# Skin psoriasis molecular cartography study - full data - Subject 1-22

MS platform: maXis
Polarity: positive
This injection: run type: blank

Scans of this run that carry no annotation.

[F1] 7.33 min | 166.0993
{"ms2": {"84.045": 264, "109.105": 230, "124.087": 2125, "125.074": 293, "126.078": 155, "139.096": 230, "150.016": 84, "166.098": 10000}}

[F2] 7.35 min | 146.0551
{"ms2": {"103.953": 1273, "104.045": 10000, "121.965": 7729, "122.159": 454, "123.965": 6426, "130.021": 1727}}

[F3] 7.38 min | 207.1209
{"ms2": {"104.042": 1307, "148.086": 2615, "149.053": 583, "150.062": 1449, "165.114": 4990, "166.095": 2153, "167.065": 905, "190.059": 1147, "191.088": 1288, "207.125": 10000}}

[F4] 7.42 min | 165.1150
{"ms2": {"107.060": 1421, "124.088": 9985, "148.085": 1254, "165.113": 10000}}

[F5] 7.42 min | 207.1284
{"ms2": {"124.089": 2593, "150.069": 1011, "165.115": 10000, "166.095": 4834, "167.101": 791}}

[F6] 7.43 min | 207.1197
{"ms2": {"104.045": 1303, "112.081": 1344, "147.048": 1324, "148.085": 1996, "149.082": 550, "150.063": 1140, "165.114": 10000, "166.094": 4725, "170.029": 1303}}

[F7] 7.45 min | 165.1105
{"ms2": {"120.080": 690, "124.085": 3674, "125.088": 483, "148.090": 497, "165.111": 10000}}

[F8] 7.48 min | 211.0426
{"ms2": {"106.067": 2754, "152.003": 2406, "165.091": 1072, "168.077": 10000, "170.071": 1102, "193.115": 1362, "194.019": 1681, "211.042": 9277}}

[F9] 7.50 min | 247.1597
{"ms2": {"80.944": 1604, "124.086": 10000, "125.091": 2292, "148.086": 2263, "189.108": 2465, "206.138": 1863, "229.124": 2407, "245.118": 1289}}

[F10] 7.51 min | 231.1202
{"ms2": {"107.061": 4839, "125.069": 8874, "132.028": 9355, "150.065": 10000, "190.053": 6452, "190.102": 9032}}

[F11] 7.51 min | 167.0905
{"ms2": {"82.052": 1065, "86.060": 1065, "108.997": 1038, "124.090": 10000, "125.070": 929, "125.094": 1393}}

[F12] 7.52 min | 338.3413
{"ms2": {"82.943": 1138, "97.100": 1250, "111.114": 1495, "124.117": 915, "127.151": 1428, "163.150": 1005, "169.032": 2991, "170.045": 1541, "185.119": 335, "198.104": 714, "212.207": 1161, "214.060": 848, "226.220": 2366, "233.229": 1339, "237.223": 938, "241.029": 1674, "254.284": 960, "255.106": 1071, "269.128": 670, "269.156": 1138, "270.146": 1138, "277.074": 1272, "296.166": 1764, "321.322": 2188, "336.197": 714, "338.343": 10000}}

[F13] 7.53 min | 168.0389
{"ms2": {"83.022": 2650, "109.003": 2320, "114.143": 2264, "124.089": 3314, "125.088": 2210, "125.107": 2706, "150.057": 1989, "151.009": 8340, "152.006": 10000, "168.036": 9667}}

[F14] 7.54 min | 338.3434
{"ms2": {"168.040": 894, "169.036": 2571, "220.082": 2151, "241.839": 503, "254.248": 1285, "291.148": 1368, "303.300": 1676, "321.320": 1620, "322.135": 1118, "336.166": 2932, "338.343": 10000}}

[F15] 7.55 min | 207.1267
{"ms2": {"124.087": 1261, "125.070": 1134, "148.060": 787, "161.083": 370, "165.108": 2072, "166.100": 1099, "207.123": 10000}}

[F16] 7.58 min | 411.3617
{"ms2": {"86.097": 2010, "177.159": 1848, "190.904": 1440, "212.960": 489, "217.159": 1631, "244.071": 1114, "250.109": 734, "258.048": 1060, "370.367": 1522, "411.359": 10000}}

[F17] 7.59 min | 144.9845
{"ms2": {"85.038": 908, "86.055": 504, "101.069": 1066, "103.050": 648, "104.045": 5791, "121.967": 9800, "129.028": 980, "144.982": 10000}}

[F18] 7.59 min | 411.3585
{"ms2": {"124.074": 1544, "157.104": 1797, "161.095": 1037, "181.191": 853, "190.903": 2742, "229.092": 1567, "242.090": 968, "321.121": 415, "339.058": 1014, "411.360": 10000}}

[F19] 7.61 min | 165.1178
{"ms2": {"107.061": 2216, "124.070": 1875, "124.088": 10000, "125.068": 3663, "149.070": 1392}}

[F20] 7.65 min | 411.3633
{"ms2": {"131.067": 291, "160.090": 541, "161.100": 533, "177.164": 549, "191.176": 383, "229.154": 408, "237.246": 341, "239.184": 474, "255.164": 408, "263.086": 316, "304.145": 366, "317.144": 416, "391.347": 200, "411.361": 10000}}

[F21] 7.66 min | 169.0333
{"ms2": {"82.945": 1667, "126.062": 2843, "150.064": 1618, "152.011": 4165, "169.034": 10000}}

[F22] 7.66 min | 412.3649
{"ms2": {"81.072": 1559, "185.166": 1169, "215.137": 1195, "275.255": 1351, "299.043": 1377, "310.280": 1169, "340.168": 1246, "372.153": 987, "410.182": 727, "412.364": 10000}}

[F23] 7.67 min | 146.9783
{"ms2": {"86.063": 1515, "104.047": 8223, "105.951": 1071, "123.964": 10000, "126.061": 339, "130.027": 1097, "133.961": 2559, "146.978": 5063}}

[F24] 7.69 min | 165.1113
{"ms2": {"124.089": 5557, "147.086": 426, "149.092": 731, "165.111": 10000}}

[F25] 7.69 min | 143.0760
{"ms2": {"100.073": 4209, "101.068": 10000}}

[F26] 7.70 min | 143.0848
{"ms2": {"98.097": 914, "101.071": 4543, "143.082": 10000}}

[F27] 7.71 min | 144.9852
{"ms2": {"81.028": 619, "103.057": 707, "104.045": 2639, "121.966": 10000, "131.960": 189}}

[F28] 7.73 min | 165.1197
{"ms2": {"124.088": 10000, "125.080": 2353, "147.090": 1883, "148.088": 4311}}

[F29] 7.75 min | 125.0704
{"ms2": {"85.037": 9035, "108.066": 10000}}

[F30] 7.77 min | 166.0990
{"ms2": {"80.947": 255, "124.087": 2229, "125.061": 279, "125.083": 658, "150.072": 403, "166.097": 10000}}

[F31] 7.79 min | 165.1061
{"ms2": {"124.088": 10000, "125.073": 1595, "147.928": 2155, "148.078": 905, "149.095": 1037}}

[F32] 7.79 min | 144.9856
{"ms2": {"85.039": 1024, "103.954": 964, "104.045": 4883, "121.967": 10000, "122.968": 414}}

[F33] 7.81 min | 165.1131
{"ms2": {"108.055": 637, "124.087": 5674, "125.021": 233, "165.110": 10000}}

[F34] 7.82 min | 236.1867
{"ms2": {"86.097": 10000, "168.032": 1130, "169.030": 2939}}

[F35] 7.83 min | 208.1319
{"ms2": {"84.049": 1425, "150.065": 2570, "150.103": 922, "165.112": 10000, "166.099": 3465, "168.074": 670}}

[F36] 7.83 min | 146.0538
{"ms2": {"103.050": 1295, "104.047": 8639, "121.968": 10000, "123.835": 513, "123.966": 5558, "130.022": 1005, "131.959": 736, "146.055": 2455}}

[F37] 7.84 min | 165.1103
{"ms2": {"124.087": 10000, "165.114": 9585}}

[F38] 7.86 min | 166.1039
{"ms2": {"107.057": 1126, "124.089": 10000, "124.149": 577, "125.072": 3075, "148.089": 1428, "149.088": 1374}}

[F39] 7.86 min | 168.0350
{"ms2": {"82.945": 3140, "85.038": 1984, "123.094": 1777, "124.091": 3430, "125.082": 2438, "126.077": 1405, "126.086": 2067, "127.047": 2190, "139.099": 3760, "150.065": 3306, "151.008": 4092, "152.011": 2025, "166.116": 1611, "168.037": 10000}}

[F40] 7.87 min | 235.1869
{"ms2": {"86.097": 10000, "148.016": 2511, "192.108": 2228, "195.124": 3269, "206.050": 1611}}

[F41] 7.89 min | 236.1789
{"ms2": {"86.096": 10000, "104.999": 9352, "211.094": 7903}}

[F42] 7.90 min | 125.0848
{"ms2": {"84.055": 259, "125.086": 10000}}

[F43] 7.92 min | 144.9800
{"ms2": {"103.958": 2158, "104.046": 4097, "121.966": 10000, "131.957": 849, "144.983": 2656}}

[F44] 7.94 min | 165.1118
{"ms2": {"124.040": 4194, "124.086": 10000, "148.090": 2673}}

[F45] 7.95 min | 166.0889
{"ms2": {"109.070": 1367, "124.087": 10000, "125.071": 1522, "125.087": 1740, "148.084": 5311, "148.109": 1522, "163.935": 932}}

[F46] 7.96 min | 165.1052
{"ms2": {"83.063": 1886, "123.089": 2015, "124.085": 10000, "124.115": 517, "125.082": 1421}}

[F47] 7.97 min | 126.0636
{"ms2": {"125.087": 10000, "126.025": 575, "126.067": 9482, "126.100": 575}}

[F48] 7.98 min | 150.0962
{"ms2": {"109.058": 9490, "115.939": 3333, "133.072": 9745, "141.095": 10000}}

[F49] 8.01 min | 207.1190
{"ms2": {"124.088": 956, "148.092": 1265, "149.089": 762, "165.111": 4910, "166.104": 1312, "166.116": 1248, "173.093": 940, "191.089": 600, "207.122": 10000}}

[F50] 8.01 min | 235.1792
{"ms2": {"86.097": 10000, "150.098": 5412, "169.033": 3308, "176.047": 4588}}

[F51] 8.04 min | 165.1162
{"ms2": {"83.058": 578, "124.087": 3057, "125.087": 399, "148.051": 609, "165.113": 10000}}
